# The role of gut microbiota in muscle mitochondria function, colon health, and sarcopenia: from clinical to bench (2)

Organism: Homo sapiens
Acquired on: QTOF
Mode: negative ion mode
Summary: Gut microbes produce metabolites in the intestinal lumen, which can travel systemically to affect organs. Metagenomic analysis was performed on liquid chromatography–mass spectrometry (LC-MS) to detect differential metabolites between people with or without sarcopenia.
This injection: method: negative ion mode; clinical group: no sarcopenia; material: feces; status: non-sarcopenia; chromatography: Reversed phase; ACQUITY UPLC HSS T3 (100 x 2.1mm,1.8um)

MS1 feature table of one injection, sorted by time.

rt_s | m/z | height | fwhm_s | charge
310 | 439.969 | 4.2e2 | 3 | -
310 | 363.038 | 2.9e2 | 2 | -
310 | 217.850 | 5.5e2 | 43 | -
310 | 224.826 | 4.7e2 | 64 | -
310 | 127.871 | 3.3e2 | 12 | -
311 | 130.066 | 7.5e2 | 3 | -
311 | 500.267 | 6.6e2 | 3 | -
311 | 160.076 | 5.5e2 | 2 | -
311 | 490.323 | 4.3e2 | 3 | -
311 | 253.827 | 3.3e2 | 4 | -
311 | 241.144 | 4.4e2 | 18 | -
312 | 696.244 | 1.1e3 | 3 | 1
312 | 243.160 | 4.6e2 | 40 | -
312 | 103.921 | 3.7e2 | 4 | -
312 | 261.813 | 2.7e2 | 4 | -
312 | 489.321 | 1.2e3 | 4 | -
312 | 393.194 | 5.0e2 | 11 | -
313 | 187.861 | 3.2e2 | 5 | -
313 | 249.978 | 2.9e2 | 9 | -
313 | 293.139 | 9.8e2 | 4 | -
313 | 299.129 | 3.2e2 | 6 | -
315 | 222.833 | 4.3e2 | 3 | -
315 | 194.928 | 1.0e3 | 35 | -
315 | 213.113 | 4.9e2 | 26 | -
315 | 245.896 | 3.7e2 | 7 | -
315 | 268.953 | 3.2e2 | 3 | -
315 | 299.979 | 3.1e2 | 12 | -
316 | 168.030 | 9.0e2 | 8 | -
317 | 341.196 | 4.3e2 | 2 | -
318 | 307.071 | 4.8e2 | 3 | -
318 | 173.013 | 3.9e2 | 3 | -
318 | 407.137 | 8.8e2 | 3 | -
318 | 443.113 | 5.2e2 | 4 | -
318 | 177.845 | 3.7e2 | 30 | -
318 | 409.134 | 3.5e2 | 3 | -
318 | 297.983 | 5.5e2 | 24 | -
318 | 285.065 | 4.4e2 | 2 | -
318 | 209.079 | 4.3e2 | 2 | -
318 | 170.885 | 3.7e2 | 15 | -
318 | 157.087 | 2.8e2 | 3 | -
319 | 373.185 | 5.4e2 | 3 | -
319 | 981.015 | 3.7e2 | 18 | -
319 | 78.959 | 3.2e2 | 7 | -
319 | 283.005 | 7.1e2 | 4 | -
319 | 421.259 | 6.5e2 | 2 | -
319 | 467.264 | 5.6e2 | 3 | -
319 | 393.193 | 4.3e2 | 3 | -
319 | 268.955 | 3.8e2 | 7 | -
320 | 312.998 | 6.8e2 | 4 | -
320 | 291.936 | 4.8e2 | 4 | -
320 | 103.977 | 4.0e2 | 3 | -
320 | 299.128 | 4.0e2 | 3 | -
320 | 369.912 | 3.7e2 | 3 | -
320 | 313.896 | 3.3e2 | 4 | -
320 | 269.009 | 8.2e2 | 4 | -
320 | 400.070 | 7.7e2 | 2 | -
320 | 105.071 | 6.3e2 | 3 | -
320 | 285.036 | 5.6e2 | 3 | -
320 | 209.016 | 5.3e2 | 3 | -
320 | 487.142 | 4.6e2 | 2 | -
320 | 373.052 | 3.6e2 | 2 | -
321 | 397.096 | 1.2e3 | 3 | -
321 | 580.206 | 9.6e2 | 3 | -
321 | 564.240 | 8.7e2 | 3 | -
321 | 599.212 | 7.8e2 | 3 | -
321 | 489.321 | 7.6e2 | 3 | -
321 | 285.980 | 4.4e2 | 4 | -
321 | 344.996 | 3.7e2 | 3 | -
322 | 537.220 | 6.4e2 | 3 | -
323 | 443.256 | 2.4e2 | 4 | -
324 | 343.212 | 8.2e2 | 4 | -
324 | 299.980 | 3.3e2 | 3 | -
325 | 407.280 | 9.6e2 | 5 | -
325 | 223.840 | 8.3e2 | 64 | -
326 | 203.832 | 5.8e2 | 42 | -
326 | 258.819 | 4.6e2 | 49 | -
326 | 166.866 | 5.0e2 | 44 | -
327 | 197.929 | 2.7e2 | 3 | -
327 | 371.113 | 9.5e2 | 5 | -
328 | 138.019 | 3.6e2 | 7 | -
328 | 379.211 | 4.8e2 | 2 | -
328 | 162.806 | 2.4e2 | 3 | -
329 | 296.114 | 1.1e3 | 3 | -
329 | 351.136 | 4.2e2 | 2 | -
329 | 173.013 | 3.4e2 | 8 | -
329 | 259.155 | 3.4e2 | 6 | -
329 | 378.155 | 6.8e2 | 5 | -
329 | 983.990 | 3.2e2 | 16 | -
330 | 222.831 | 5.4e2 | 30 | -
330 | 345.227 | 5.3e2 | 2 | -
330 | 261.170 | 3.3e2 | 14 | -
330 | 215.129 | 3.1e2 | 4 | -
331 | 341.163 | 9.5e2 | 3 | -
331 | 357.157 | 6.2e2 | 3 | -
331 | 220.846 | 5.2e2 | 50 | -
331 | 384.177 | 4.2e2 | 3 | -
331 | 387.200 | 7.6e2 | 4 | -
331 | 259.182 | 6.8e2 | 3 | -
331 | 343.161 | 4.2e2 | 2 | -
331 | 158.847 | 3.9e2 | 22 | -
332 | 211.000 | 2.8e2 | 2 | -
332 | 537.178 | 6.4e2 | 4 | -
332 | 197.930 | 2.8e2 | 9 | -
333 | 177.845 | 3.6e2 | 16 | -
333 | 477.248 | 4.9e2 | 2 | -
333 | 429.251 | 4.5e2 | 2 | -
333 | 201.888 | 3.1e2 | 7 | -
334 | 503.337 | 5.9e2 | 4 | -
334 | 611.342 | 5.4e2 | 5 | -
335 | 312.136 | 1.1e3 | 2 | -
335 | 401.025 | 7.2e2 | 3 | -
335 | 339.156 | 6.1e2 | 3 | -
335 | 437.001 | 5.4e2 | 3 | -
335 | 467.265 | 5.0e2 | 3 | -
335 | 184.878 | 2.6e2 | 4 | -
335 | 438.998 | 6.3e2 | 2 | -
335 | 274.145 | 4.4e2 | 2 | -
335 | 403.021 | 4.0e2 | 2 | -
335 | 254.949 | 2.9e2 | 7 | -
336 | 520.909 | 2.5e2 | 3 | -
336 | 110.984 | 2.9e2 | 4 | -
337 | 371.113 | 6.5e2 | 5 | -
337 | 371.188 | 2.8e2 | 2 | -
337 | 138.019 | 3.1e2 | 4 | -
337 | 218.005 | 2.9e2 | 3 | -
338 | 201.834 | 9.6e2 | 45 | -
338 | 201.802 | 9.3e2 | 173 | -
338 | 489.321 | 6.0e2 | 2 | -
338 | 119.037 | 3.3e2 | 12 | -
338 | 172.994 | 8.3e2 | 4 | -
338 | 466.264 | 4.8e2 | 6 | -
339 | 439.246 | 3.7e2 | 2 | -
339 | 194.928 | 9.4e2 | 96 | -
339 | 245.895 | 5.1e2 | 26 | -
340 | 216.880 | 4.3e2 | 24 | -
340 | 253.827 | 4.2e2 | 26 | -
340 | 125.874 | 5.1e2 | 63 | -
340 | 168.914 | 2.7e2 | 4 | -
341 | 496.272 | 5.0e2 | 4 | -
341 | 182.930 | 3.4e2 | 3 | -
342 | 440.276 | 7.8e2 | 3 | -
342 | 413.256 | 7.8e2 | 4 | -
343 | 269.175 | 6.6e2 | 2 | -
343 | 353.102 | 4.7e2 | 2 | -
343 | 193.816 | 3.9e2 | 67 | -
343 | 270.974 | 2.5e2 | 2 | -
344 | 611.343 | 6.6e2 | 3 | -
344 | 174.089 | 3.2e2 | 2 | -
344 | 503.335 | 3.0e2 | 8 | -
344 | 110.984 | 2.5e2 | 4 | -
344 | 366.937 | 7.8e2 | 3 | -
344 | 160.110 | 5.4e2 | 3 | -
344 | 256.822 | 5.1e2 | 44 | -
344 | 116.051 | 4.6e2 | 3 | -
344 | 520.908 | 2.9e2 | 4 | -
345 | 364.940 | 7.8e2 | 4 | -
345 | 336.148 | 6.2e2 | 3 | -
345 | 183.139 | 5.1e2 | 2 | -
345 | 286.102 | 3.7e2 | 2 | -
345 | 407.279 | 7.4e2 | 4 | -
346 | 129.092 | 1.2e3 | 35 | -
346 | 127.113 | 9.1e2 | 32 | -
346 | 153.868 | 2.8e2 | 2 | -
346 | 366.072 | 8.1e2 | 3 | -
346 | 283.118 | 7.9e2 | 3 | -
346 | 363.941 | 3.1e2 | 17 | -
347 | 288.126 | 4.8e2 | 5 | -
347 | 119.947 | 4.7e2 | 68 | -
347 | 319.165 | 3.1e2 | 5 | -
347 | 170.885 | 4.3e2 | 27 | -
347 | 641.352 | 3.7e2 | 2 | -
347 | 177.845 | 3.3e2 | 4 | -
347 | 211.000 | 3.3e2 | 4 | -
348 | 243.899 | 1.1e3 | 26 | -
348 | 187.096 | 4.1e2 | 5 | -
348 | 489.320 | 2.6e2 | 2 | -
349 | 197.931 | 3.4e2 | 3 | -
350 | 319.095 | 1.2e3 | 3 | -
350 | 382.088 | 7.0e2 | 3 | -
351 | 107.051 | 1.1e3 | 3 | -
351 | 189.056 | 8.4e2 | 3 | -
351 | 355.070 | 5.0e2 | 3 | -
351 | 684.120 | 4.8e2 | 2 | -
351 | 415.048 | 4.7e2 | 3 | -
351 | 417.061 | 3.7e2 | 2 | -
351 | 165.056 | 4.4e2 | 3 | -
351 | 485.254 | 4.3e2 | 3 | -
352 | 493.198 | 8.2e2 | 3 | -
352 | 313.144 | 6.3e2 | 7 | -
352 | 151.077 | 5.8e2 | 2 | -
352 | 520.216 | 5.8e2 | 3 | -
352 | 443.255 | 3.7e2 | 2 | -
352 | 281.176 | 3.7e2 | 2 | -
352 | 405.092 | 3.4e2 | 3 | -
352 | 143.991 | 3.3e2 | 2 | -
352 | 315.159 | 3.2e2 | 2 | -
352 | 363.941 | 3.2e2 | 6 | -
353 | 329.233 | 4.9e2 | 7 | -
353 | 484.273 | 4.6e2 | 2 | -
353 | 183.139 | 3.3e2 | 5 | -
